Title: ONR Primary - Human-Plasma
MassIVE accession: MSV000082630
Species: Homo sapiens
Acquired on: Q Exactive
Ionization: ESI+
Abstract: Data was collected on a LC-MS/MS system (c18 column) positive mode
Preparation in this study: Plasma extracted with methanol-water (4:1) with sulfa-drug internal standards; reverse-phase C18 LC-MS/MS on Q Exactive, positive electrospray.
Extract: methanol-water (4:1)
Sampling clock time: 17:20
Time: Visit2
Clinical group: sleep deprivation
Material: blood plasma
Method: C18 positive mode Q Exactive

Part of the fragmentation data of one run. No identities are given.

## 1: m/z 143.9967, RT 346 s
56.9652 12
60.9580 5
62.9294 10
70.0128 11
79.0179 100
84.9597 30
88.0231 71
97.0073 4
97.0280 6
102.9701 9
103.9553 5
120.0231 7
120.9647 6
120.9806 4
121.9660 55
122.0191 21

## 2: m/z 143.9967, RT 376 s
56.9652 12
60.9580 7
62.9294 10
70.0128 14
79.0179 100
84.9597 24
88.0231 62
102.9699 5
120.0236 5
120.9652 5
121.9660 52
122.0190 17

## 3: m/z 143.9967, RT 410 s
56.9652 17
60.9579 4
62.9294 20
70.0129 8
79.0179 95
84.9596 25
88.0231 68
102.9705 4
103.9552 11
120.9648 12
120.9807 3
121.9660 100
122.0189 11

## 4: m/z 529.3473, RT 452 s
80.9478 8
220.8033 6
231.0957 12
361.2326 100
396.0129 8
529.3477 14

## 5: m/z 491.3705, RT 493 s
57.0703 33
75.1047 5
80.9480 7
90.9766 6
101.9288 6
133.9293 6
211.0701 22
267.0408 8
268.1402 24
269.1474 13
379.1644 11
435.2277 10
491.3712 100

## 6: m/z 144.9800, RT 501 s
62.9294 20
103.9556 10
120.9647 5
121.9661 100
144.9818 3

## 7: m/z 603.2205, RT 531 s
72.0544 5
100.9964 4
120.0839 4
206.8347 5
253.0961 6
255.0094 6
291.1101 100
309.1202 11
317.0886 11
504.0764 5

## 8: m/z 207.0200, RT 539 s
113.9638 4
115.9639 100
116.9727 5
133.9744 35
156.9907 4
165.1133 6
165.9908 7
184.0012 13

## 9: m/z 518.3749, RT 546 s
114.8848 6
249.0669 23
305.1287 38
325.0665 7
361.1920 100
417.2534 43
473.3195 48

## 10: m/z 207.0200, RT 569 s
115.9640 100
116.9719 6
133.9745 47
156.9906 8
165.9907 6
184.0009 12

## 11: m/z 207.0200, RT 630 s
115.9640 100
116.9724 5
133.9745 38
156.9907 4
165.9913 6
184.0013 10

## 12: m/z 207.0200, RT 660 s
115.9639 100
116.9718 4
133.9744 41
156.9905 5
165.9906 8
184.0014 12

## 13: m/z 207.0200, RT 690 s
115.9639 100
116.9716 5
133.9745 35
156.9907 5
165.9907 5
184.0011 12

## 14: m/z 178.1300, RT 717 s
58.0655 5
68.9431 3
70.9420 3
83.9298 4
84.9377 12
88.0213 3
88.9525 4
91.0539 8
96.9376 12
102.9481 29
111.9681 10
112.9668 8
114.9480 11
118.9430 10
119.0492 27
119.9507 10
120.9588 8
126.9719 4
128.9511 8
129.9783 5
132.9584 17
136.0868 3
137.9640 11
140.9507 22
141.9591 3
142.9664 16
144.9826 4
146.9741 12
154.9737 11
155.9329 8
155.9746 100
161.0703 4
178.1338 93

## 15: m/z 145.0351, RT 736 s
62.9293 5
84.9597 21
97.0076 10
102.9702 4
121.9661 24
122.0191 100

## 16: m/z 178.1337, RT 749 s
60.0477 2
88.0213 5
102.9482 3
119.0485 4
130.9778 2
131.9745 10
132.9585 3
149.9849 4
155.9745 15
159.8865 2
178.1340 100
